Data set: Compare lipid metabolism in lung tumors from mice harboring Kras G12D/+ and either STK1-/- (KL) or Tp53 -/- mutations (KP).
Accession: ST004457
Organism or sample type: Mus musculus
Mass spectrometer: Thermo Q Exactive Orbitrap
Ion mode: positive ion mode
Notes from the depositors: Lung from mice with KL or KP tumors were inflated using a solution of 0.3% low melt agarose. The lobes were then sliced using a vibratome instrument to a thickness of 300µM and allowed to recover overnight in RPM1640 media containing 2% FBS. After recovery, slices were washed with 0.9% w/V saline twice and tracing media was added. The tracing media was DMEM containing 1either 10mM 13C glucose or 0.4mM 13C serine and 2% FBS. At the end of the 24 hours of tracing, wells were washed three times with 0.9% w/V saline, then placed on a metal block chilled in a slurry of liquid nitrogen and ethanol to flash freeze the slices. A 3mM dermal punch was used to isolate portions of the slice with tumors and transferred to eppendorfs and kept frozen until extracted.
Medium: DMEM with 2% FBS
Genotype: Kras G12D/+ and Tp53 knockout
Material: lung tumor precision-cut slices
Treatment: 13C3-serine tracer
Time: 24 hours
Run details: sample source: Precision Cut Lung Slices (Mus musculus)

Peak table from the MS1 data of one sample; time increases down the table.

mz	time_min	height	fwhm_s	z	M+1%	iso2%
822.816	17.04	7.8e5	12	-	-	-
578.522	17.04	7.4e5	46	-	-	-
1728.507	17.04	5.6e5	14	1	52	-
946.842	17.04	5.1e5	16	-	-	-
833.742	17.05	3.2e6	19	-	-	-
878.797	17.05	2.3e6	21	-	-	-
916.808	17.05	1.1e6	21	1	60	-
815.793	17.06	2.9e6	17	-	-	-
817.800	17.06	2.6e6	18	1	59	-
896.719	17.06	1.9e6	22	1	27	-
932.807	17.06	1.0e6	21	-	-	-
914.781	17.06	7.9e5	6	1	77	-
972.802	17.06	6.1e5	12	-	-	-
906.803	17.07	7.4e5	4	-	-	-
690.609	17.07	5.5e5	16	-	-	-
906.754	17.08	2.1e6	32	1	55	23
887.786	17.08	1.6e6	18	-	-	-
821.813	17.08	1.4e6	14	-	-	-
552.497	17.08	8.8e5	15	-	-	-
840.766	17.08	8.7e5	10	-	-	-
804.695	17.08	6.8e5	16	1	46	-
577.519	17.09	1.8e6	51	-	-	-
834.746	17.09	1.4e6	14	-	-	-
816.796	17.11	2.2e6	14	-	-	-
904.796	17.11	2.1e6	17	1	61	-
839.779	17.11	6.6e5	16	-	-	-
827.743	17.11	6.4e5	11	-	-	-
1732.540	17.11	5.9e5	16	-	-	-
1431.014	17.11	5.7e5	9	-	-	-
824.733	17.11	5.2e5	15	-	-	-
811.779	17.11	4.3e6	17	1	58	87
821.732	17.11	4.2e6	16	1	57	-
736.644	17.11	3.9e6	12	1	48	17
810.776	17.11	3.6e6	15	-	-	-
549.487	17.11	1.1e6	12	-	-	-
820.810	17.11	1.0e6	12	-	-	-
981.858	17.11	9.8e5	53	-	-	-
576.507	17.11	7.8e5	18	-	-	-
815.652	17.11	5.6e5	8	-	-	-
823.820	17.12	8.8e5	13	-	-	-
521.456	17.12	7.0e5	12	-	-	-
910.735	17.12	6.7e5	10	-	-	-
802.688	17.13	2.8e6	31	1	57	-
799.678	17.13	2.3e6	27	1	59	25
1430.010	17.13	6.3e5	9	-	-	-
842.728	17.13	5.1e5	18	1	60	-
688.602	17.14	3.7e6	14	1	49	-
886.783	17.14	2.3e6	29	-	-	-
909.763	17.14	2.0e6	30	-	-	-
819.807	17.14	1.9e6	16	-	-	-
819.726	17.14	1.6e6	14	-	-	-
996.791	17.14	1.5e6	29	-	-	-
526.482	17.14	1.0e6	23	1	45	-
999.799	17.14	9.0e5	26	1	40	-
825.827	17.14	7.0e5	12	-	-	-
982.862	17.14	6.6e5	20	-	-	-
818.662	17.14	6.1e5	32	1	66	-
1447.038	17.14	5.9e5	12	-	-	-
941.827	17.14	5.2e5	26	-	-	-
723.605	17.16	9.9e5	20	1	70	-
938.816	17.16	6.1e5	11	-	-	-
889.667	17.17	9.7e5	12	-	-	-
873.695	17.18	3.6e6	17	-	-	-
838.776	17.18	2.8e6	19	-	-	-
890.812	17.18	1.5e6	12	-	-	-
893.822	17.18	1.3e6	14	-	-	-
598.577	17.18	6.9e5	9	1	43	-
1448.041	17.18	6.1e5	14	1	59	-
876.767	17.18	5.2e6	14	-	-	-
888.807	17.18	1.7e6	12	-	-	-
892.818	17.18	1.1e6	13	-	-	-
523.472	17.18	9.6e5	25	1	30	-
841.726	17.18	7.3e5	14	-	-	-
939.819	17.18	6.1e5	5	-	-	-
812.654	17.18	5.6e5	7	-	-	-
818.723	17.19	2.6e6	19	-	-	-
874.701	17.20	2.3e6	8	-	-	-
720.656	17.20	2.1e6	19	-	-	-
892.678	17.20	1.4e6	17	-	-	-
524.466	17.20	6.4e5	14	-	-	-
994.785	17.21	4.1e6	29	1	79	-
891.815	17.21	2.0e6	14	-	-	-
887.804	17.21	1.9e6	12	-	-	-
909.731	17.21	1.0e6	9	-	-	-
890.670	17.21	6.9e5	12	-	-	-
647.503	17.21	6.0e5	23	-	-	-
1069.349	17.21	5.3e5	7	1	75	49
885.794	17.22	3.1e6	13	1	36	-
889.808	17.22	2.1e6	14	-	-	-
901.758	17.22	8.9e5	9	1	58	-
884.731	17.22	8.1e5	14	-	-	-
966.702	17.22	7.0e5	27	1	63	-
835.794	17.23	4.2e6	26	-	-	-
894.825	17.23	6.7e5	15	-	-	-
893.681	17.24	1.1e6	15	-	-	-
839.748	17.24	7.1e5	38	-	-	-
888.764	17.25	6.4e5	10	-	-	-
836.797	17.26	1.5e6	22	-	-	-
838.750	17.26	7.6e5	10	-	-	-
899.710	17.27	2.4e6	19	-	-	-
979.772	17.27	7.9e5	24	-	-	-
968.709	17.28	1.4e6	16	1	61	23
951.731	17.28	1.2e6	15	-	-	-
862.751	17.28	5.5e5	26	-	-	-
904.727	17.29	7.1e5	14	-	-	-
561.524	17.30	1.0e6	29	-	-	-
902.719	17.31	3.4e6	17	-	-	-
1025.836	17.31	9.4e5	24	-	-	-
989.801	17.31	6.4e5	14	1	73	-
900.713	17.31	1.5e6	15	-	-	-
837.800	17.31	1.1e6	21	-	-	-
918.693	17.31	9.6e5	18	1	54	-
977.790	17.31	8.5e5	12	-	-	-
866.781	17.32	8.5e5	10	-	-	-
722.665	17.32	7.5e5	9	-	-	-
810.716	17.32	6.6e5	13	1	70	-
903.722	17.33	2.0e6	14	-	-	-
980.775	17.34	6.0e5	25	-	-	-
939.786	17.34	5.1e5	18	-	-	-
945.731	17.36	1.0e6	16	-	-	-
901.778	17.36	7.5e5	10	1	68	-
959.778	17.36	6.4e5	20	-	-	-
929.757	17.41	4.3e6	20	1	64	-
976.823	17.41	2.7e6	24	-	-	-
1424.391	17.41	2.0e6	13	-	-	-
1024.832	17.41	1.2e6	25	-	-	-
836.676	17.41	7.9e5	9	1	51	-
855.762	17.41	7.8e5	14	-	-	-
936.801	17.41	7.1e5	21	-	-	-
946.735	17.41	6.4e5	18	-	-	-
1430.388	17.41	5.7e5	13	1	51	-
997.795	17.42	5.0e6	29	1	51	-
884.841	17.42	1.7e6	17	-	-	-
954.811	17.44	5.6e5	21	-	-	-
854.759	17.45	1.3e6	18	-	-	-
977.827	17.45	8.4e5	21	-	-	-
866.833	17.45	7.0e5	14	-	-	-
980.855	17.45	5.5e5	22	-	-	-
927.811	17.45	3.3e6	28	-	-	-
885.844	17.45	1.0e6	16	1	43	-
1002.751	17.45	5.3e5	11	-	-	-
1425.392	17.46	2.7e6	13	1	111	87
998.817	17.47	2.7e6	18	1	78	37
762.660	17.47	1.9e6	12	-	-	-
1002.848	17.47	1.2e6	48	-	-	-
531.462	17.47	6.3e5	27	-	-	-
956.769	17.47	6.1e5	20	-	-	-
934.859	17.47	6.0e5	18	1	62	31
509.493	17.47	5.8e5	15	-	-	-
769.672	17.47	5.1e5	20	-	-	-
958.856	17.48	8.1e5	18	-	-	-
763.663	17.50	1.0e6	14	-	-	-
1003.851	17.50	1.0e6	44	-	-	-
931.763	17.50	9.2e5	20	-	-	-
1005.858	17.50	6.6e5	34	1	80	-
930.847	17.51	1.7e6	37	-	-	-
931.842	17.54	2.7e6	23	1	59	-
954.760	17.54	2.5e6	18	-	-	-
888.820	17.54	1.0e6	16	-	-	-
782.723	17.54	8.0e5	15	1	49	-
907.773	17.54	5.6e5	10	1	78	-
882.793	17.54	5.4e5	10	-	-	-
929.836	17.55	3.3e6	22	-	-	-
862.821	17.55	1.9e6	24	-	-	-
879.722	17.55	8.3e5	16	-	-	-
953.756	17.58	3.6e6	17	-	-	-
887.816	17.58	1.9e6	17	-	-	-
935.824	17.58	1.1e6	16	-	-	-
828.765	17.58	8.2e5	15	-	-	-
927.732	17.58	7.9e5	16	-	-	-
867.781	17.58	7.5e5	26	-	-	-
786.660	17.58	7.5e5	10	-	-	-
970.735	17.58	6.6e5	18	-	-	-
894.696	17.58	5.4e5	12	-	-	-
928.735	17.59	4.6e6	17	-	-	-
904.823	17.59	2.3e6	17	-	-	-
953.790	17.59	6.7e5	15	-	-	-
1004.857	17.59	5.8e5	29	-	-	-
906.793	17.59	9.6e5	17	-	-	-
800.712	17.59	8.3e5	13	-	-	-
955.763	17.60	8.6e5	16	-	-	-
903.743	17.60	6.4e5	16	-	-	-
563.539	17.60	6.2e5	19	-	-	-
928.832	17.61	4.9e6	20	-	-	-
882.754	17.61	1.6e6	20	-	-	-
863.825	17.61	1.2e6	23	-	-	-
864.766	17.61	5.8e5	10	-	-	-
979.813	17.61	5.2e5	19	-	-	-
978.812	17.61	5.1e5	13	-	-	-
926.789	17.62	1.7e6	11	-	-	-
941.699	17.62	9.2e5	19	-	-	-
801.716	17.63	5.8e5	12	-	-	-
668.634	17.64	2.7e6	12	-	-	-
862.786	17.64	2.4e6	21	1	58	-
859.757	17.64	1.5e6	16	-	-	-
969.732	17.64	9.2e5	19	-	-	-
907.796	17.64	9.0e5	16	-	-	-
931.793	17.65	4.1e6	13	1	37	9
925.726	17.65	2.9e6	18	1	69	-
885.764	17.65	1.9e6	16	1	59	-
934.822	17.65	1.5e6	18	-	-	-
826.758	17.65	1.3e6	14	-	-	-
883.757	17.65	1.1e6	17	1	45	-
852.765	17.65	1.0e6	12	-	-	-
945.710	17.65	7.8e5	16	-	-	-
932.770	17.65	7.3e5	16	1	55	24
930.739	17.65	7.3e5	15	1	45	-
901.778	17.65	5.8e5	8	-	-	-
861.764	17.65	9.7e5	15	-	-	-
935.746	17.66	7.0e5	14	-	-	-
901.804	17.67	4.0e6	16	-	-	-
929.738	17.67	2.3e6	16	-	-	-
858.754	17.67	2.2e6	19	-	-	-
831.776	17.67	1.5e6	14	1	70	89
829.769	17.67	1.3e6	14	1	64	-
696.665	17.67	9.4e5	13	-	-	-
889.763	17.67	7.6e5	25	1	71	-
825.755	17.68	3.7e6	14	-	-	-
973.725	17.68	1.4e6	13	-	-	-
827.762	17.68	1.2e6	15	-	-	-
850.697	17.68	1.1e6	10	-	-	-
935.778	17.68	7.3e5	14	-	-	-
905.793	17.68	5.9e5	8	-	-	-
942.702	17.68	5.1e5	20	-	-	-
669.637	17.69	1.4e6	12	1	25	-
853.769	17.69	1.3e6	11	1	76	78
944.709	17.69	1.3e6	20	-	-	-
853.707	17.69	1.2e6	13	1	35	-
688.696	17.69	8.1e5	8	1	63	19
903.783	17.69	6.0e5	13	1	64	-
976.735	17.70	2.0e6	13	1	61	22
673.589	17.70	1.6e6	11	1	44	-
828.704	17.70	1.4e6	14	1	52	-
1202.334	17.70	8.0e5	8	-	-	-
664.602	17.70	6.1e5	12	1	47	-
1203.335	17.71	1.1e6	8	1	86	67
825.694	17.72	2.4e6	13	1	60	20
706.707	17.72	1.2e6	9	1	73	17
915.684	17.72	6.7e5	16	1	77	-
861.731	17.72	6.6e5	14	-	-	-
905.756	17.72	5.3e5	13	-	-	-
852.704	17.72	2.3e6	12	-	-	-
849.694	17.72	1.7e6	13	-	-	-
965.801	17.72	8.4e5	18	-	-	-
992.709	17.72	7.9e5	13	1	70	-
989.699	17.72	5.3e5	13	1	77	-
974.729	17.73	1.2e6	12	-	-	-
868.679	17.74	6.7e5	13	1	57	-
841.668	17.76	7.5e5	13	1	51	-
813.685	17.88	1.4e6	6	-	-	-
718.575	17.88	9.6e5	5	-	-	-
786.602	17.88	8.7e5	5	1	45	-
756.553	17.88	8.7e5	6	1	35	-
810.602	17.88	5.3e5	6	-	-	-
732.555	17.92	5.6e6	5	1	43	-
706.539	17.92	3.3e6	5	1	39	10
758.571	17.92	3.3e6	5	1	49	-
760.586	17.92	2.1e6	6	1	42	-
782.570	17.92	1.9e6	5	1	47	-
703.576	17.92	1.4e6	5	1	38	-
815.701	17.92	1.0e6	10	1	56	19
806.570	17.92	7.8e5	5	1	47	-
814.689	17.92	6.5e5	9	-	-	-
730.539	17.92	5.4e5	5	1	46	-
811.670	17.92	5.1e5	9	-	-	-
784.514	17.98	5.2e5	17	-	-	-
836.545	18.00	1.9e6	16	-	-	-
839.555	18.01	1.1e6	16	1	34	-
762.530	18.01	1.0e6	15	1	48	11
834.527	18.01	1.0e6	18	-	-	-
812.544	18.02	5.5e6	16	1	56	18
788.545	18.02	1.9e6	17	1	55	-
815.555	18.03	1.3e6	16	-	-	-
840.576	18.03	5.3e5	17	1	54	17
837.549	18.04	1.2e6	16	1	48	-
793.571	18.04	1.2e6	17	1	41	11
835.531	18.04	5.4e5	18	-	-	-
